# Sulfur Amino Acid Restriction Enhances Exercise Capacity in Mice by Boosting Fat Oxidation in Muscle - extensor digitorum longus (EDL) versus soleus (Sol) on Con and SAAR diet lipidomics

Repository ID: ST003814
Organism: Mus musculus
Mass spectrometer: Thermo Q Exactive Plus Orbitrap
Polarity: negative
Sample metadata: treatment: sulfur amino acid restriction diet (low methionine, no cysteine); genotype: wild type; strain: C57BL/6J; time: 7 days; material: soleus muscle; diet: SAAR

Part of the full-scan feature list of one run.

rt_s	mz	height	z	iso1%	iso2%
397	219.103	4.6e5	-	-	-
397	379.177	3.7e5	-	-	-
397	293.140	3.6e5	-	-	-
397	273.207	3.6e5	-	-	-
397	538.251	3.3e5	-	-	-
397	571.312	3.1e5	-	-	-
397	511.254	2.9e5	-	-	-
397	469.245	2.8e5	-	-	-
397	363.204	2.8e5	-	-	-
397	303.124	2.6e5	-	-	-
397	527.286	2.6e5	-	-	-
397	531.317	2.5e5	-	-	-
397	475.292	2.5e5	-	-	-
397	959.510	2.4e5	-	-	-
397	717.347	2.3e5	-	-	-
397	403.198	2.3e5	-	-	-
397	343.177	2.0e5	-	-	-
398	607.334	1.1e6	1	32	-
398	411.239	1.0e6	1	25	-
398	731.327	9.7e5	1	37	38
398	673.285	7.8e5	1	30	-
398	301.166	7.1e5	-	-	-
398	357.192	6.2e5	-	-	-
398	315.182	6.0e5	-	-	-
398	313.166	6.0e5	-	-	-
398	435.224	5.8e5	-	-	-
398	739.375	5.0e5	1	54	-
398	647.329	4.7e5	-	-	-
398	443.266	4.6e5	-	-	-
398	700.305	4.2e5	-	-	-
398	735.381	4.0e5	-	-	-
398	863.403	3.6e5	-	-	-
398	825.413	3.4e5	-	-	-
398	631.334	3.3e5	-	-	-
398	483.260	3.1e5	-	-	-
398	753.355	3.1e5	-	-	-
398	739.412	2.8e5	-	-	-
398	719.386	2.8e5	-	-	-
398	536.235	2.4e5	-	-	-
398	520.286	2.4e5	-	-	-
398	680.317	2.3e5	-	-	-
398	777.392	2.3e5	-	-	-
398	800.394	2.2e5	-	-	-
398	714.320	1.9e5	-	-	-
400	758.347	7.3e5	1	39	-
400	589.323	6.6e5	-	-	-
400	811.434	5.6e5	1	51	-
400	737.360	4.6e5	1	49	-
400	789.368	4.4e5	-	-	-
400	383.208	3.9e5	-	-	-
400	885.471	3.7e5	-	-	-
400	265.144	3.7e5	-	-	-
400	573.292	3.6e5	-	-	-
400	479.286	3.5e5	-	-	-
400	329.197	3.5e5	-	-	-
400	816.388	3.0e5	-	-	-
400	359.244	2.9e5	-	-	-
400	645.349	2.3e5	-	-	-
400	807.403	2.1e5	-	-	-
400	853.444	2.0e5	-	-	-
401	413.255	6.2e5	-	-	-
401	591.339	5.1e5	-	-	-
401	453.191	4.7e5	-	-	-
401	455.266	4.4e5	-	-	-
401	601.322	3.9e5	-	-	-
401	405.182	3.8e5	-	-	-
401	543.223	2.9e5	-	-	-
401	899.449	2.7e5	-	-	-
401	869.438	2.5e5	-	-	-
401	349.166	2.3e5	-	-	-
401	881.438	2.1e5	-	-	-
402	665.339	9.5e5	1	38	-
402	381.229	7.5e5	-	-	-
402	267.160	7.5e5	-	-	-
402	457.281	5.7e5	-	-	-
402	363.182	5.3e5	-	-	-
402	471.260	5.0e5	-	-	-
402	751.376	4.4e5	-	-	-
402	665.375	4.0e5	-	-	-
402	499.292	4.0e5	-	-	-
402	773.372	2.7e5	-	-	-
402	515.248	2.5e5	-	-	-
402	553.322	2.4e5	-	-	-
402	809.381	2.0e5	-	-	-
402	869.476	1.9e5	-	-	-
402	733.367	1.9e5	-	-	-
402	823.398	1.8e5	-	-	-
404	737.397	6.8e5	1	46	-
404	270.208	5.2e5	-	-	-
404	742.351	4.1e5	-	-	-
404	328.221	3.4e5	-	-	-
404	439.234	2.5e5	-	-	-
404	659.288	2.3e5	-	-	-
404	377.198	2.2e5	-	-	-
404	722.368	2.0e5	-	-	-
405	657.290	8.6e5	-	-	-
405	599.248	8.5e5	1	29	30
405	684.310	7.4e5	1	38	-
405	371.244	6.7e5	-	-	-
405	219.176	6.7e5	-	-	-
405	321.171	4.7e5	-	-	-
405	224.166	4.3e5	-	-	-
405	415.271	3.6e5	-	-	-
405	957.492	3.3e5	-	-	-
405	705.371	3.2e5	-	-	-
405	309.136	2.9e5	-	-	-
405	665.303	2.4e5	-	-	-
405	798.379	1.9e5	-	-	-
407	323.187	1.1e6	1	18	-
407	345.148	8.8e5	-	-	-
407	626.268	5.5e5	-	-	-
407	795.402	3.5e5	-	-	-
408	329.140	8.7e5	-	-	-
408	385.260	7.7e5	1	24	-
408	287.223	6.2e5	-	-	-
408	367.213	6.2e5	-	-	-
408	349.130	5.5e5	-	-	-
408	517.302	5.1e5	-	-	-
408	237.150	4.9e5	-	-	-
408	941.498	2.3e5	-	-	-
408	391.213	2.3e5	-	-	-
408	525.307	1.9e5	-	-	-
409	369.229	6.6e5	-	-	-
409	483.297	3.6e5	-	-	-
409	811.396	3.4e5	-	-	-
409	552.274	2.8e5	-	-	-
409	271.171	2.7e5	-	-	-
409	331.156	2.7e5	-	-	-
409	609.348	1.9e5	-	-	-
409	777.429	1.8e5	-	-	-
411	249.186	7.1e5	-	-	-
411	239.060	4.2e5	-	-	-
411	391.175	4.2e5	-	-	-
411	883.455	3.9e5	1	50	-
411	453.286	3.4e5	-	-	-
411	443.302	3.4e5	-	-	-
411	867.461	2.8e5	-	-	-
411	779.407	2.8e5	-	-	-
411	265.109	2.7e5	-	-	-
411	273.150	2.2e5	-	-	-
411	481.281	2.1e5	-	-	-
411	689.376	2.0e5	-	-	-
411	224.028	2.0e5	-	-	-
411	545.333	1.8e5	-	-	-
411	763.413	1.6e5	-	-	-
412	315.218	1.2e6	1	19	-
412	375.181	1.1e6	1	22	-
412	427.270	5.5e5	-	-	-
412	439.271	5.3e5	-	-	-
412	543.318	3.3e5	-	-	-
412	279.124	3.1e5	-	-	-
412	513.307	3.1e5	-	-	-
412	793.423	3.0e5	-	-	-
412	511.292	2.7e5	-	-	-
412	445.282	2.6e5	-	-	-
412	515.323	2.6e5	-	-	-
412	575.343	2.4e5	-	-	-
412	353.138	2.3e5	-	-	-
412	541.302	2.3e5	-	-	-
412	724.343	2.0e5	-	-	-
412	341.140	2.0e5	-	-	-
412	615.338	2.0e5	-	-	-
414	221.119	1.0e6	-	-	-
414	311.187	8.9e5	-	-	-
414	223.171	6.3e5	-	-	-
414	233.119	4.5e5	-	-	-
414	809.418	4.4e5	1	43	-
414	497.313	4.2e5	-	-	-
414	719.349	4.1e5	-	-	-
414	333.171	3.8e5	-	-	-
414	350.206	3.8e5	-	-	-
414	527.323	3.2e5	-	-	-
414	425.255	3.0e5	-	-	-
414	405.251	3.0e5	-	-	-
414	487.292	2.7e5	-	-	-
414	557.333	2.7e5	-	-	-
414	459.297	2.3e5	-	-	-
414	411.203	2.0e5	-	-	-
414	571.349	2.0e5	-	-	-
414	301.145	1.9e5	-	-	-
414	787.352	1.8e5	-	-	-
414	455.230	1.6e5	-	-	-
415	383.244	7.3e5	-	-	-
415	247.171	7.3e5	-	-	-
415	315.161	6.5e5	-	-	-
415	361.166	5.5e5	-	-	-
415	231.176	4.9e5	-	-	-
415	503.287	4.9e5	-	-	-
415	261.150	4.0e5	-	-	-
415	469.281	3.8e5	-	-	-
415	559.313	3.6e5	-	-	-
415	401.255	3.4e5	-	-	-
415	355.192	2.4e5	-	-	-
415	796.404	1.9e5	-	-	-
415	301.239	1.8e5	-	-	-
415	407.208	1.8e5	-	-	-
415	473.313	1.7e5	-	-	-
415	338.242	1.6e5	-	-	-
416	325.202	1.1e6	1	21	-
416	335.187	8.9e5	1	23	-
416	251.129	8.5e5	-	-	-
416	339.218	6.9e5	-	-	-
416	337.166	3.0e5	-	-	-
416	650.347	2.1e5	-	-	-
416	599.344	2.0e5	-	-	-
416	587.341	1.8e5	-	-	-
416	791.408	1.7e5	-	-	-
418	367.249	9.5e5	1	25	-
418	247.134	5.4e5	-	-	-
418	471.297	4.0e5	-	-	-
418	363.146	4.0e5	-	-	-
418	543.354	2.0e5	-	-	-
418	389.197	1.5e5	-	-	-
418	851.428	1.5e5	-	-	-
419	347.187	1.3e6	1	25	-
419	467.265	2.3e5	-	-	-
419	629.354	2.1e5	-	-	-
419	553.339	1.4e5	-	-	-
421	399.276	8.8e5	-	-	-
421	501.308	3.8e5	-	-	-
422	321.132	9.7e5	-	-	-
422	441.286	8.9e5	1	29	-
422	467.302	2.9e5	-	-	-
423	425.291	6.0e5	-	-	-
423	365.234	4.5e5	-	-	-
423	533.313	3.8e5	-	-	-
423	423.276	3.1e5	-	-	-
423	495.260	2.9e5	-	-	-
423	278.184	2.6e5	-	-	-
423	631.369	1.6e5	-	-	-
423	559.349	1.6e5	-	-	-
423	706.373	1.4e5	-	-	-
425	395.208	4.8e5	-	-	-
425	381.265	4.8e5	-	-	-
425	409.260	2.6e5	-	-	-
425	400.279	2.3e5	-	-	-
425	361.179	2.1e5	-	-	-
425	763.412	1.7e5	-	-	-
425	581.370	1.4e5	-	-	-
426	397.260	7.7e5	1	26	-
426	339.146	2.8e5	-	-	-
426	509.312	1.9e5	-	-	-
427	261.113	5.0e5	-	-	-
427	287.129	3.5e5	-	-	-
427	541.338	3.1e5	-	-	-
427	373.260	2.8e5	-	-	-
427	329.153	2.7e5	-	-	-
427	343.260	2.5e5	-	-	-
427	539.322	2.1e5	-	-	-
427	537.360	1.9e5	-	-	-
429	220.147	9.1e5	-	-	-
429	671.454	8.6e5	1	43	-
429	235.171	8.4e5	-	-	-
429	207.103	6.3e5	-	-	-
429	309.154	5.4e5	-	-	-
429	431.221	5.1e5	-	-	-
429	317.176	4.3e5	-	-	-
429	331.249	4.2e5	-	-	-
429	629.409	4.1e5	-	-	-
429	283.138	4.1e5	-	-	-
429	485.313	3.9e5	-	-	-
429	347.151	3.5e5	-	-	-
429	211.053	3.4e5	-	-	-
429	389.161	3.4e5	-	-	-
429	559.332	3.4e5	-	-	-
429	535.312	3.1e5	-	-	-
429	250.121	3.0e5	-	-	-
429	375.218	2.7e5	-	-	-
429	555.354	2.7e5	-	-	-
429	387.276	2.5e5	-	-	-
429	428.300	2.3e5	-	-	-
429	437.291	2.3e5	-	-	-
429	529.339	2.0e5	-	-	-
429	386.263	1.9e5	-	-	-
429	495.297	1.9e5	-	-	-
429	597.364	1.8e5	-	-	-
429	431.208	1.8e5	-	-	-
429	551.359	1.7e5	-	-	-
429	379.177	1.5e5	-	-	-
430	501.271	7.3e5	-	-	-
430	591.427	5.7e5	-	-	-
430	457.318	4.8e5	-	-	-
430	411.276	4.8e5	-	-	-
430	721.365	4.4e5	-	-	-
430	457.200	3.8e5	-	-	-
430	429.286	3.4e5	-	-	-
430	500.058	3.3e5	-	-	-
430	207.175	3.1e5	-	-	-
430	343.155	2.8e5	-	-	-
430	254.119	2.4e5	-	-	-
430	397.200	1.9e5	-	-	-
430	350.126	1.8e5	-	-	-
430	357.171	1.4e5	-	-	-
432	337.202	1.1e6	1	24	-
432	221.082	2.9e5	-	-	-
432	525.344	2.8e5	-	-	-
432	361.203	2.5e5	-	-	-
432	835.432	1.9e5	-	-	-
432	575.344	1.7e5	-	-	-
432	487.328	1.7e5	-	-	-
432	436.206	1.6e5	-	-	-
432	401.198	1.6e5	-	-	-
432	567.355	1.5e5	-	-	-
433	309.207	1.0e6	1	18	-
433	319.192	1.0e6	1	21	-
433	329.234	1.0e6	1	22	-
433	365.197	7.7e5	1	22	-
433	455.302	6.0e5	1	26	-
433	281.140	5.9e5	-	-	-
433	235.134	5.4e5	-	-	-
433	289.145	5.2e5	-	-	-
433	367.177	4.4e5	-	-	-
433	379.203	3.6e5	-	-	-
433	387.077	2.8e5	-	-	-
433	379.156	2.7e5	-	-	-
433	201.150	2.6e5	-	-	-
433	239.075	2.2e5	-	-	-
433	340.258	2.1e5	-	-	-
433	569.370	2.0e5	-	-	-
433	599.380	1.9e5	-	-	-
433	501.344	1.8e5	-	-	-
433	585.365	1.7e5	-	-	-
434	535.343	4.6e5	-	-	-
434	499.328	4.1e5	-	-	-
434	471.333	3.6e5	-	-	-
434	347.244	3.5e5	-	-	-
434	511.328	3.0e5	-	-	-
434	445.200	3.0e5	-	-	-
434	401.291	2.3e5	-	-	-
434	467.244	2.1e5	-	-	-
434	515.359	2.0e5	-	-	-
434	461.275	1.8e5	-	-	-
436	469.317	5.2e5	1	33	-
436	539.359	2.8e5	-	-	-
436	257.095	2.6e5	-	-	-
437	415.211	2.6e5	-	-	-
437	495.333	2.5e5	-	-	-
437	472.327	2.5e5	-	-	-
437	437.254	2.1e5	-	-	-
437	390.133	2.1e5	-	-	-
437	323.169	2.0e5	-	-	-
437	557.370	1.9e5	-	-	-
437	583.347	1.8e5	-	-	-
437	265.006	1.5e5	-	-	-
439	310.178	1.0e6	-	-	-
439	363.114	1.0e6	-	-	-
439	365.111	6.7e5	-	-	-
439	513.344	3.4e5	-	-	-
439	263.129	3.3e5	-	-	-
439	369.183	3.1e5	-	-	-
439	661.382	2.0e5	-	-	-
439	496.046	1.7e5	-	-	-
439	705.408	1.7e5	-	-	-
439	597.401	1.4e5	-	-	-
439	613.359	1.3e5	-	-	-
440	329.270	4.6e5	-	-	-
440	235.098	3.1e5	-	-	-
440	454.317	2.6e5	-	-	-
440	373.215	1.9e5	-	-	-
440	451.307	1.9e5	-	-	-
440	494.049	1.5e5	-	-	-
440	345.228	1.4e5	-	-	-
440	412.279	1.3e5	-	-	-
441	343.192	4.8e5	-	-	-
441	617.357	3.6e5	-	-	-
441	219.846	2.6e5	-	-	-
441	701.333	2.5e5	-	-	-
441	259.816	1.9e5	-	-	-
441	379.108	1.8e5	-	-	-
441	278.148	1.7e5	-	-	-
441	304.200	1.4e5	-	-	-
441	581.370	1.3e5	-	-	-
443	345.207	1.2e6	1	27	-
443	357.265	1.1e6	1	24	-
443	529.305	6.5e5	1	26	-
443	573.331	5.6e5	1	27	-
443	419.243	2.7e5	-	-	-
443	463.255	2.6e5	-	-	-
443	403.153	2.5e5	-	-	-
443	361.215	1.6e5	-	-	-
443	545.333	1.5e5	-	-	-
443	368.253	1.5e5	-	-	-
443	243.175	1.5e5	-	-	-
444	413.291	1.2e6	1	25	-
444	441.253	9.5e5	1	23	-
444	343.213	7.9e5	1	19	-
444	485.279	7.6e5	1	24	-
444	307.192	7.0e5	1	17	-
444	427.307	6.8e5	1	33	-
444	305.176	4.5e5	-	-	-
444	393.172	3.9e5	-	-	-
444	481.317	3.7e5	-	-	-
444	341.270	3.6e5	-	-	-
444	327.161	3.2e5	-	-	-
444	415.307	2.6e5	-	-	-
444	489.249	2.6e5	-	-	-
444	407.244	2.1e5	-	-	-
444	503.229	1.9e5	-	-	-
444	219.139	1.7e5	-	-	-
444	426.295	1.6e5	-	-	-
